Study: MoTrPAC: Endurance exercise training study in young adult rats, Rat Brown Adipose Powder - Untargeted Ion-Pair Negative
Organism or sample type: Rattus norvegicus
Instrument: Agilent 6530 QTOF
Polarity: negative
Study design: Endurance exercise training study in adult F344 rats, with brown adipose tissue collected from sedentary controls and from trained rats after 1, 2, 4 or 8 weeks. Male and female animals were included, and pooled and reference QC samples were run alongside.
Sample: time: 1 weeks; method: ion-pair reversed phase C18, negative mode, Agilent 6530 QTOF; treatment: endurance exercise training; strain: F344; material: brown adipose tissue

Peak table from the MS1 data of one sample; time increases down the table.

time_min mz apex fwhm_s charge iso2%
14.85 295.228 6.7e3 4 - -
14.85 750.073 6.4e3 11 1 -
14.85 298.156 5.1e3 24 - -
14.85 605.246 4.5e3 4 - -
14.85 840.188 4.2e3 4 - -
14.85 685.274 4.0e3 5 - -
14.85 758.335 3.7e3 9 - -
14.85 671.237 3.1e3 5 - -
14.85 933.430 3.1e3 9 - -
14.85 998.287 2.6e3 7 - -
14.85 776.450 2.5e3 4 - -
14.85 637.361 2.4e3 7 - -
14.87 653.300 1.2e4 8 1 11
14.87 826.470 1.1e4 4 1 22
14.87 552.332 1.0e4 5 1 -
14.87 502.285 8.0e3 4 - -
14.87 607.327 7.7e3 5 - -
14.87 557.386 7.0e3 8 - -
14.87 471.216 4.9e3 4 - -
14.87 673.357 4.9e3 9 - -
14.87 848.452 4.5e3 5 1 -
14.87 307.195 4.0e3 7 - -
14.87 378.157 3.4e3 5 - -
14.87 1038.473 2.6e3 4 - -
14.87 652.379 2.6e3 8 - -
14.89 1019.610 7.1e3 4 - -
14.89 592.252 6.2e3 6 1 -
14.89 225.186 4.5e3 8 - -
14.89 461.287 2.6e3 4 - -
14.89 677.234 2.5e3 7 - -
14.90 836.252 1.2e4 5 - -
14.90 566.330 1.1e4 6 - -
14.90 929.495 8.7e3 5 1 -
14.90 531.347 7.4e3 5 1 -
14.90 921.229 7.3e3 5 - -
14.90 660.349 5.4e3 6 - -
14.90 802.469 5.2e3 6 - -
14.90 297.244 5.1e3 7 - -
14.90 503.336 3.8e3 4 - -
14.90 1014.471 3.4e3 8 - -
14.90 1099.449 2.9e3 8 - -
14.90 829.525 2.8e3 5 - -
14.90 415.352 2.5e3 10 - -
14.92 594.299 6.3e3 5 1 -
14.92 666.097 2.8e3 11 - -
14.92 843.313 2.7e3 10 - -
14.92 467.312 2.4e3 7 - -
14.95 972.370 1.3e4 5 1 -
14.95 609.256 1.2e4 5 - -
14.95 651.375 7.3e3 9 - -
14.95 303.233 6.5e3 7 - -
14.95 714.297 6.4e3 6 - -
14.95 1026.320 6.1e3 8 1 -
14.95 892.515 6.0e3 7 1 -
14.95 573.321 5.7e3 4 - -
14.95 850.469 4.6e3 5 - -
14.95 779.210 4.1e3 5 - -
14.95 694.233 4.1e3 5 - -
14.95 435.211 3.7e3 4 - -
14.95 706.283 3.5e3 7 - -
14.95 436.252 3.1e3 7 - -
14.95 799.277 2.9e3 8 - -
14.95 928.289 2.6e3 8 - -
14.95 836.516 2.4e3 4 - -
14.95 872.453 2.4e3 6 - -
14.97 868.516 1.3e4 6 1 21
14.97 1002.322 8.7e3 8 1 15
14.97 811.513 8.3e3 5 - -
14.97 482.348 7.0e3 6 1 -
14.97 485.323 4.7e3 5 - -
14.97 953.494 4.3e3 6 1 -
14.97 986.607 3.8e3 6 1 -
14.97 205.083 3.3e3 7 - -
14.97 944.942 3.0e3 6 - -
14.97 161.093 2.9e3 7 - -
14.99 670.233 1.2e4 6 - -
14.99 1043.610 1.2e4 4 1 20
14.99 598.308 1.1e4 4 1 -
14.99 860.252 9.6e3 5 1 -
14.99 775.275 9.5e3 5 1 -
14.99 1148.653 7.4e3 5 1 -
14.99 755.211 7.2e3 6 1 -
14.99 687.324 6.8e3 5 1 -
14.99 945.231 6.2e3 5 1 -
14.99 684.349 4.9e3 5 1 -
14.99 1091.646 4.9e3 5 1 -
14.99 1128.587 4.7e3 4 1 -
14.99 682.282 4.0e3 4 - -
14.99 1001.563 3.2e3 4 1 -
14.99 854.500 3.2e3 5 - -
14.99 1030.209 3.2e3 5 1 -
15.00 741.245 8.3e3 5 1 -
15.00 1114.621 5.9e3 3 - -
15.00 826.223 4.1e3 5 - -
15.00 528.302 3.3e3 5 - -
15.00 911.203 3.0e3 5 - -
15.02 1124.654 1.2e4 5 1 -
15.02 655.422 9.9e3 5 1 -
15.02 1019.611 9.8e3 4 1 20
15.02 543.306 8.3e3 5 - -
15.02 647.321 5.2e3 4 - -
15.02 1104.589 4.5e3 4 1 -
15.02 446.287 4.2e3 7 1 -
15.02 620.358 3.6e3 6 - -
15.02 546.284 3.4e3 13 - -
15.02 1074.318 3.1e3 10 1 -
15.04 557.364 1.1e4 6 1 -
15.04 1090.622 7.7e3 5 - -
15.04 844.518 7.1e3 6 - -
15.04 646.235 6.6e3 6 1 -
15.04 558.287 6.3e3 5 1 -
15.04 1080.591 6.0e3 5 1 -
15.04 540.332 5.4e3 5 1 -
15.04 731.211 4.9e3 9 1 -
15.04 1097.679 4.5e3 4 - -
15.04 1165.567 3.6e3 4 1 -
15.04 1175.602 3.4e3 5 1 -
15.04 970.355 3.1e3 6 - -
15.04 816.189 3.0e3 5 - -
15.05 1185.631 1.2e4 5 1 20
15.05 660.350 1.2e4 6 1 -
15.05 504.310 5.6e3 5 - -
15.05 522.293 5.6e3 7 1 -
15.05 1091.187 5.3e3 6 1 -
15.05 830.502 4.0e3 6 1 -
15.05 758.424 2.6e3 5 - -
15.07 921.232 1.2e4 7 1 12
15.07 1006.209 8.8e3 7 1 11
15.07 271.228 7.7e3 5 - -
15.07 858.533 6.9e3 5 1 15
15.07 349.206 4.4e3 4 - -
15.07 943.510 2.8e3 5 1 -
15.09 424.178 1.1e4 11 - -
15.09 251.201 8.5e3 4 1 -
15.09 502.294 5.3e3 5 - -
15.09 496.264 5.1e3 6 - -
15.09 447.215 4.2e3 4 - -
15.09 1116.635 4.0e3 5 1 -
15.09 1176.164 3.4e3 8 1 -
15.09 1081.249 2.8e3 7 1 -
15.09 1072.302 2.5e3 8 1 -
15.09 681.299 2.4e3 4 - -
15.09 671.353 2.4e3 6 - -
15.10 1050.320 1.2e4 7 1 -
15.10 767.260 9.2e3 5 1 -
15.10 433.236 8.1e3 6 1 -
15.10 608.342 6.1e3 5 - -
15.10 852.237 6.0e3 5 1 -
15.10 496.231 5.6e3 7 - -
15.10 679.308 4.1e3 5 - -
15.10 472.303 4.0e3 8 1 -
15.10 937.215 3.5e3 5 - -
15.10 447.249 3.5e3 4 - -
15.10 568.250 3.4e3 4 - -
15.10 975.499 3.3e3 4 1 -
15.10 564.344 3.2e3 4 - -
15.10 1022.193 2.8e3 4 - -
15.12 567.288 6.8e3 5 - -
15.12 647.320 4.9e3 5 1 -
15.12 611.273 3.5e3 6 1 -
15.12 1048.362 2.8e3 7 1 -
15.12 571.400 2.5e3 4 - -
15.12 1107.170 2.5e3 5 - -
15.14 452.278 1.3e4 5 1 -
15.14 631.336 1.0e4 6 1 -
15.14 628.362 6.0e3 6 - -
15.14 680.363 5.7e3 6 1 -
15.14 1076.652 3.5e3 5 1 -
15.14 367.232 3.3e3 15 - -
15.14 569.320 3.2e3 10 - -
15.14 464.279 2.5e3 4 - -
15.14 537.255 2.4e3 5 - -
15.15 897.231 9.7e3 5 - -
15.15 573.422 7.9e3 5 1 -
15.15 982.208 7.0e3 6 1 -
15.15 1052.653 5.4e3 4 1 -
15.15 544.293 5.2e3 4 - -
15.15 1152.164 4.7e3 5 1 -
15.15 639.327 4.3e3 6 - -
15.15 834.531 3.8e3 7 1 -
15.15 1137.630 3.3e3 4 1 -
15.17 607.262 4.6e3 5 - -
15.17 457.401 2.9e3 5 - -
15.19 486.876 8.0e3 12 - -
15.19 571.854 7.7e3 11 - -
15.19 656.831 7.7e3 10 - -
15.19 572.303 7.3e3 6 1 -
15.19 1002.321 7.3e3 8 1 -
15.19 473.230 7.2e3 5 - -
15.19 401.899 6.4e3 12 - -
15.19 509.155 5.9e3 11 - -
15.19 679.110 4.8e3 10 1 -
15.19 826.786 4.6e3 10 - -
15.19 316.921 4.0e3 15 - -
15.19 593.367 4.0e3 6 1 -
15.19 911.765 3.3e3 11 - -
15.19 656.367 3.1e3 5 - -
15.19 574.333 2.8e3 8 - -
15.20 297.244 7.4e3 6 - -
15.20 594.267 6.3e3 5 - -
